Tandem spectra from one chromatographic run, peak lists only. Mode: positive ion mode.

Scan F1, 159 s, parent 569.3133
**main peaks** 569.3104, 80.9479
**other peaks** 567.2817, 250.0557, 115.0386, 366.8645, 476.1502, 446.8395, 330.8029, 329.1855, 554.9289, 470.8268, 90.9813, 226.8925, 398.1479, 302.8704, 409.8745, 466.0010, 132.9895

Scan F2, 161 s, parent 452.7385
**main peaks** 263.1379, 435.3272, 321.6750, 408.2231, 385.9775, 166.0881, 158.9637, 318.1718, 133.0874, 319.1738, 266.8952, 405.8734, 254.1557, 218.1410, 361.1616, 370.2021, 264.1433, 305.0710
**other peaks** 120.0819, 226.1779, 251.1467, 389.1844, 328.0515, 364.2121, 390.2225, 195.1129, 286.9009, 350.1601

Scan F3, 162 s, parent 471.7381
**main peaks** 86.0967, 413.0360, 327.9511, 457.2002, 331.2091, 341.1321, 133.1088, 266.9917, 297.1738, 313.0913, 344.0638, 160.0881, 328.1364, 295.0469, 132.0998, 453.3388, 458.3169, 210.9658, 242.8461, 253.1730, 255.9861, 300.8287, 165.0197, 372.1021, 296.1508, 298.9424, 336.2234, 278.8981

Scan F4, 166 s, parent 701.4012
**main peaks** 644.0123
**other peaks** 645.0070, 646.0186, 327.2080, 681.8524, 544.8203, 90.9760, 289.9084, 645.0624, 397.1981, 641.0109, 644.2046, 475.8486, 582.7884, 274.0939, 546.9271, 202.0561, 446.8695, 598.2238, 216.9486, 576.8272, 645.9379, 656.8116, 370.8276, 307.0860

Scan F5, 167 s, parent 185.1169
**main peaks** 185.1156, 163.1161, 127.0943
**other peaks** 84.9622, 145.1033, 144.9912, 125.0261, 164.1156, 181.9811, 143.9946, 159.0141, 175.0279, 167.1046, 114.0596, 131.0041, 131.9744, 163.9411, 181.0149, 181.1217, 126.0250

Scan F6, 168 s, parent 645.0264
**main peaks** 584.8176, 556.7936, 305.8953, 363.9207, 470.7461, 579.2550, 639.6690, 489.1597, 528.6888, 216.9230, 413.7235, 507.0376, 539.1469, 453.7144, 496.8864, 558.8414, 374.8647, 542.7537, 554.1443, 246.8890

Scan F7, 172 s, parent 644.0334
**main peaks** 641.3476, 342.0158, 531.9225, 282.8668, 435.0072, 518.8788, 291.0197, 395.0177, 442.3491, 567.7924, 569.1984, 481.8693, 143.0023, 518.9485, 546.7530, 303.1402, 346.8181, 355.1104, 495.2284, 484.9847, 488.9202, 568.0087

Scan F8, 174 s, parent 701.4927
**main peaks** 644.0176
**other peaks** 644.9998, 701.4877, 482.9490, 589.2681, 330.9357, 334.9006, 691.2568, 532.8404, 610.8474, 645.9854, 155.0201, 646.0266, 347.0590, 619.1235, 467.0387

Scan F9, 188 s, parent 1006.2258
**main peaks** 644.0076
**other peaks** 983.8099, 704.8215, 414.9478, 645.0097, 872.6945, 835.5374, 524.6692, 648.6214, 879.2053, 656.3185, 840.1987, 890.8978, 276.1552, 826.8699, 546.6922, 586.7299, 740.3510, 905.9061, 572.7679, 720.4606, 939.0989, 416.2518, 643.9218, 700.8489, 904.9136, 359.1719, 817.1226

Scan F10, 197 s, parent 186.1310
**main peaks** 163.1160, 145.1030, 127.0930, 181.1260, 75.0275
**other peaks** 164.1245, 127.1135, 140.0850, 107.0529, 77.0071, 125.0583, 143.0909, 115.0579, 122.0177, 147.0781, 125.9860, 146.1106

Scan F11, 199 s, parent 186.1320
**main peaks** 163.1170, 145.1034, 181.1283, 186.1311, 127.0935
**other peaks** 163.0067, 75.0289, 107.0531, 146.9795, 83.0894, 121.0655, 79.0256, 118.9442, 165.1106, 168.0007

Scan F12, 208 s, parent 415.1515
**main peaks** 142.9404
**other peaks** 302.1949, 294.9502, 413.3328, 119.0849, 127.1126, 132.0887, 385.9633, 361.9431, 291.0175, 212.1294, 201.1615, 334.9034, 359.1611

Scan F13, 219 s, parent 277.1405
**main peaks** 277.1412
**other peaks** 193.9724, 253.0658, 217.9913, 80.9514, 125.0214, 168.9895

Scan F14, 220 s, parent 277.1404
**main peaks** 277.1418, 275.2803
**other peaks** 201.0435, 241.0724, 257.2664, 264.1213, 153.1278, 205.9958, 194.9962, 238.1122, 229.9939

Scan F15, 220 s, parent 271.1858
**main peaks** 271.1894, 256.2658, 237.1799
**other peaks** 195.1339, 102.0932, 156.0130, 173.0977, 254.2276, 195.1759, 255.0914, 201.0474

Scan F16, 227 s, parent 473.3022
**main peaks** 473.3080, 455.0154, 415.9496, 284.0613, 335.0425, 397.2491, 232.9216, 90.9779, 413.0851
**other peaks** 398.2705, 441.0111, 454.2659, 334.8444, 377.9743, 464.9328

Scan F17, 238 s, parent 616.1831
**main peaks** 616.1836, 558.0336, 333.9703, 475.9938, 334.9339, 455.9840, 331.9532, 556.9929, 548.4880, 325.2113, 555.1683, 311.0165, 502.9787, 581.0021, 614.1620, 535.8170, 614.1987, 577.9399, 241.9407, 447.9781, 457.9812, 498.1367, 613.0736, 141.0139, 454.1133, 401.8417, 427.0271, 393.9758

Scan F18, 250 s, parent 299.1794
**main peaks** 299.1831, 253.1785
**other peaks** 254.1828, 280.2299, 80.9499, 196.8564

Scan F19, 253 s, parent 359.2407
**main peaks** 359.2367
**other peaks** 301.1779, 167.9910, 245.1159, 293.9374, 357.2035, 268.2771, 209.1875, 262.8437

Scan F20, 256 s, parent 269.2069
**main peaks** 186.2213, 222.1533, 109.1030, 151.1029, 215.1861, 251.2083, 129.0612, 233.0571, 254.1398, 252.1988

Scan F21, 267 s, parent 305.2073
**main peaks** 305.2076, 91.0582
**other peaks** 133.9327, 197.1900, 177.1707, 281.9230, 269.1112, 121.0052, 270.0849, 303.1825

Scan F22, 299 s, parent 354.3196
**main peaks** 331.3037, 313.2957, 332.3055, 77.0084, 113.0788, 354.3227, 349.3148
**other peaks** 295.2989, 339.3431, 117.0718, 223.0942, 308.8998, 80.9464, 225.2096, 127.1547, 95.0154, 333.3058, 131.0896, 288.9249, 100.0678, 293.2771, 93.0393, 107.0512, 148.0936, 314.2991, 135.0865, 115.0561, 101.0398

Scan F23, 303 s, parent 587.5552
**main peaks** 587.5486
**other peaks** 311.2632, 527.1083, 230.1138, 127.0781, 214.1621, 555.2910, 271.1542, 433.2388, 584.5507, 551.2861, 501.3250, 520.4354, 511.7480, 546.2245, 235.1647, 83.0225, 200.9547, 542.1375, 261.1795, 515.9096, 552.3425, 565.3026, 554.2899, 495.1030, 510.4288, 551.3292, 585.4197

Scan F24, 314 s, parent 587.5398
**main peaks** 569.3076, 439.3015, 558.0066, 537.4417, 323.1441, 274.0820, 388.9459, 299.1408, 419.3559, 474.9528, 526.9213, 273.1371, 438.2397, 553.2861, 218.2009, 253.1933, 274.1932, 389.3248, 393.3057, 401.3008, 431.8667, 258.8892, 345.2353, 375.9096, 585.5975, 337.1701, 501.1252, 522.3845

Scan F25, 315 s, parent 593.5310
**main peaks** 593.5338, 576.5220, 575.5261
**other peaks** 590.4374, 538.9080, 147.1171, 590.1105, 270.9796, 591.3810, 309.1100, 161.1325, 299.1493, 195.1336, 137.1344, 405.3493, 219.0653, 590.5490, 341.2511, 580.1825, 486.2877, 515.2994, 323.2393, 591.4535, 125.0241, 162.1337, 291.2323, 368.8306, 546.1307

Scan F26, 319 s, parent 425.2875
**main peaks** 425.2813
**other peaks** 277.0276, 422.3350, 109.1011, 257.2497, 380.3242, 423.3343, 344.1498, 387.3252, 405.3398, 286.1230, 381.3277, 419.2704, 226.9594

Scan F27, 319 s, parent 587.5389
**main peaks** 585.4133, 208.0163, 540.3080, 221.2124, 281.1019, 313.2794, 212.9288, 584.5709, 244.8450, 466.7421, 492.2679, 370.8027, 428.2007, 498.1286, 163.9073, 376.3214, 507.8121, 205.1616, 362.2426, 299.1413, 549.2542, 300.2044, 326.1353, 112.1217, 515.6994, 349.2754, 297.2683, 512.4061

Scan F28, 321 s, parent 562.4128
**main peaks** 310.3105, 559.3860, 282.2820, 299.3139, 281.1690, 339.2570, 559.5224, 325.1443, 167.1808, 404.6830, 546.6639, 501.2920, 498.4103, 316.8726, 327.3233, 251.2036, 479.2690, 527.3168, 560.5295
**other peaks** 419.3473, 205.0152, 365.1714, 448.8008, 453.7971, 475.3524, 547.5517, 113.0940, 507.3790

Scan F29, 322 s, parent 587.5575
**main peaks** 584.4019, 539.2726, 503.2651, 286.1340, 292.7939, 501.3763, 132.1004, 416.8836, 519.3347, 571.5018, 101.0957, 282.0785, 299.1405, 323.8427, 520.3354, 585.9763, 553.4155, 568.2363, 211.1518, 261.1413, 342.8027, 504.2614, 505.2462, 439.3488, 447.3437, 547.0768, 451.2684, 479.3533

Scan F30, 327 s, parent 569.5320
**main peaks** 569.5317, 566.5689, 566.3915, 549.4644
**other peaks** 551.5184, 311.3184, 533.3199, 514.4340, 281.2944, 283.3043, 312.3084, 185.1337, 293.2170, 310.3250, 499.4376, 566.3565, 567.3826, 318.1753, 486.3672, 534.3160, 316.2086, 566.4500, 181.1436, 139.0798, 315.0845, 484.1481, 517.4622, 338.0994

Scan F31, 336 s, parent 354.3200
**main peaks** 331.3023, 313.2914, 332.3025, 147.0843, 77.0063, 113.0814
**other peaks** 131.0942, 265.2541, 137.1349, 132.0855, 338.7730, 111.1198, 329.1400, 314.2983, 97.1007, 296.2904, 179.1813, 117.0723, 135.0864, 331.9053, 196.1723, 349.3072, 89.0423, 313.2327, 331.2599, 352.3552, 111.0643, 125.0736

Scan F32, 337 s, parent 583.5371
**main peaks** 583.5366, 361.2356, 381.2754, 567.3967, 580.4534, 201.1334, 523.3466, 581.3895, 129.0558, 544.2131, 281.1535, 303.1573, 368.2168, 465.3743, 300.2567, 428.8136, 520.2658, 544.3241, 563.3500, 566.3931, 510.2881, 523.2855, 136.1249, 580.3534, 433.4112, 468.7298, 556.3179, 516.9169

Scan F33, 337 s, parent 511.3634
**main peaks** 511.3618, 477.4326, 381.2962
**other peaks** 429.7823, 470.1285, 381.1746, 459.4125, 86.1057, 256.2601, 457.1381, 274.2612, 261.2217, 353.0946, 382.3081, 437.2011, 346.9851, 460.4244, 493.3193, 148.1185, 427.1900, 230.2505, 472.3454, 317.2151, 382.2368, 455.3867, 197.0796, 291.2393, 428.3763

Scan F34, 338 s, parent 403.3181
**main peaks** 403.3196
**other peaks** 384.3309, 385.3302, 264.9880, 343.2267, 174.9825, 197.9119, 283.0832, 400.7842, 401.1896, 239.1298, 299.1176, 346.7881, 401.2191, 401.4077

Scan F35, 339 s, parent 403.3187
**main peaks** 403.3203
**other peaks** 184.8965, 384.8585, 401.3065, 137.0648, 176.9592, 275.8393, 297.2753, 95.0873, 397.9409, 119.9533, 282.2737, 384.3344, 334.3073

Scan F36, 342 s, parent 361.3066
**main peaks** 361.3083
**other peaks** 175.0423, 329.0314, 331.1819, 304.8241, 358.7644, 162.9078, 296.8577, 97.0294, 359.2168, 182.0574, 337.8979

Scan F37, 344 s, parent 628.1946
**main peaks** 371.1038, 223.0611, 355.0676, 373.1020, 372.1009, 266.9947, 359.0337, 281.0483, 285.0072, 297.0827, 224.0665
**other peaks** 225.0440, 299.0669, 445.1152, 356.0717, 298.0817, 241.0823, 331.1049, 268.0046, 430.0943, 343.1084, 243.0643, 212.9954, 429.0900, 393.1978, 149.0474, 300.0522, 391.1988

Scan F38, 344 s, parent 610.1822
**main peaks** 355.0684, 356.0669, 371.1057, 357.0694, 281.0481, 239.0937
**other peaks** 610.1815, 299.0593, 415.0268, 266.9970, 607.4552, 359.0237, 285.0070, 284.8232, 317.2080, 268.9806, 224.0684, 358.0451, 215.0523, 221.0826, 297.0823, 300.0400, 535.6962, 574.5050, 136.0489, 281.2477, 295.2281, 346.3295

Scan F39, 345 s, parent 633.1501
**main peaks** 633.1519
**other peaks** 372.1047, 373.0986, 355.0743, 356.0706, 357.0656, 631.4665, 371.1002, 299.0610, 375.0964, 184.8907, 358.0771, 447.1272, 331.0962, 631.1187, 301.0606, 597.4952, 208.0336, 342.0263, 630.5599, 90.9781, 177.0080, 374.1311, 431.0857, 593.3685, 287.2624, 571.3252, 343.0156

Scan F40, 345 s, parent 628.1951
**main peaks** 355.0685, 371.1022, 223.0646, 357.0645, 299.0617, 445.1263, 225.0456, 373.0988
**other peaks** 447.1213, 281.0482, 429.0845, 391.1975, 372.1049, 285.0074, 209.0130, 267.0037, 356.0659, 304.0319, 287.0087, 446.1243, 300.0573, 370.9163, 374.0918, 207.0258, 229.0247, 288.0622, 341.0104, 208.0289

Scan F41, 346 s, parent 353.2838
**main peaks** 353.2794, 313.2911
**other peaks** 107.0546, 332.3022, 331.3079, 99.0633, 312.2802, 331.2729, 287.2395, 351.2867, 131.0883, 173.1004, 331.9193, 121.0705, 295.2784, 118.0776, 230.1467, 151.0310

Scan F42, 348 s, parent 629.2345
**main peaks** 331.0987, 629.2317, 343.1013, 332.1089
**other peaks** 299.1422, 627.3826, 355.0673, 105.0713, 344.1096, 625.9565, 191.0332, 123.0112, 315.1993, 454.3129, 622.0291, 149.0908, 609.4527, 373.0936, 153.0042, 201.1311, 239.1183, 300.1434, 626.4533, 245.9586, 309.1213, 345.1565, 181.0817, 286.1055

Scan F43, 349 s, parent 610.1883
**main peaks** 355.0677, 610.1842, 309.1210, 356.0726, 357.0675, 239.0975, 299.0688, 400.9792, 285.0072
**other peaks** 300.0624, 221.0816, 372.0959, 607.4811, 489.0580, 386.9474, 240.0908, 188.8318, 266.9977, 358.0674, 323.1293, 607.2535, 277.1387, 321.1170, 373.0753, 579.1298, 281.0522, 307.1924, 509.3130

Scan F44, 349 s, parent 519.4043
**main peaks** 239.1611, 519.4045
**other peaks** 311.1616, 517.4253, 79.0530, 321.2363, 517.3842, 278.1812, 304.2274, 517.8271, 206.1410, 279.2489, 486.4059, 229.1680, 476.2116, 440.8064, 469.3966, 237.1434, 297.2247, 507.7412, 517.2562, 195.0616, 392.3504, 451.3991, 491.1236, 501.3877, 187.0486, 470.7086

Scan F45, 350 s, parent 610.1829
**main peaks** 355.0698, 610.1859, 356.0707, 299.0619, 357.0667, 239.0924
**other peaks** 240.0953, 285.0103, 418.9902, 371.1044, 266.9973, 300.0613, 281.0469, 241.1077, 373.0831, 417.0334, 551.2880, 607.2590, 607.4998, 578.1253, 221.0854, 309.1230, 577.4215, 277.2115, 417.1230, 563.3061, 425.1967, 286.0141

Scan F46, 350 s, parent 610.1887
**main peaks** 355.0699, 610.1804, 356.0732, 357.0684, 299.0656, 239.0954, 309.1263, 281.0514, 221.0842, 607.2611, 267.9946, 267.0022, 489.0559, 608.4017
**other peaks** 607.4919, 575.4965, 608.4432, 223.0853, 415.0349, 385.2304, 400.9894, 291.8781, 579.1437, 240.0899, 341.0393, 435.3500, 493.3074, 607.4599

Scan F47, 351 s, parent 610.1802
**main peaks** 355.0679, 356.0672, 299.0600, 610.1836, 221.0870, 309.1187, 489.0587, 267.9960, 357.0669, 283.2561, 207.0334, 147.0649
**other peaks** 283.0498, 267.0028, 326.9684, 281.0444, 239.0951, 285.0076, 216.9186, 313.2763, 381.2981, 593.8482, 374.0898, 286.9999, 354.3363, 82.9445, 577.1376, 274.8799

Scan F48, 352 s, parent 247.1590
**main peaks** 124.0864
**other peaks** 212.1457, 237.8913, 194.8724, 125.0925, 119.9712, 217.8980, 180.1416, 149.0842

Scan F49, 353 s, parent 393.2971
**main peaks** 393.2970
**other peaks** 149.0239, 391.2009, 184.0726, 251.1360, 206.8922, 314.9527, 154.0869, 80.9508, 281.1643, 149.0046, 179.1796, 196.8672, 331.1732, 349.1718, 391.2814, 219.9021, 333.3509, 280.1632, 143.9439

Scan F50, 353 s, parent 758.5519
**main peaks** 184.0753
**other peaks** 393.2980, 574.9921, 641.4734, 324.2635, 394.7625, 588.4332, 713.5743, 267.2313, 698.2551, 370.2513, 503.2790, 413.2616, 427.1584, 642.4176, 755.5190, 573.6337, 394.2930, 476.1168, 592.8637, 619.3174, 639.4181, 755.1700, 637.4443, 639.4663, 423.3367, 187.0823, 594.4648

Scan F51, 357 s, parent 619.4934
**main peaks** 619.4918, 540.0040, 617.4752, 339.2502
**other peaks** 393.9691, 331.9505, 477.9905, 475.9936, 340.2534, 349.9632, 391.9760, 558.0090, 337.2343, 351.9641, 158.9671, 229.9202, 289.9449, 329.9540, 455.9930, 186.9647, 267.9355, 616.4750, 373.9712, 360.3224, 311.9536, 411.9834, 583.4449, 244.9150

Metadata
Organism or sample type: Homo sapiens
Acquired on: maXis
Preparation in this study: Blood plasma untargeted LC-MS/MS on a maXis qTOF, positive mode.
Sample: clinical group: before antibiotics; time: 480 min after dosing; material: blood plasma; treatment: probe drugs (omeprazole, dextromethorphan, caffeine, midazolam); method: LC-MS/MS positive mode maXis
Data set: INN - Drug Metabolism Blood
Accession: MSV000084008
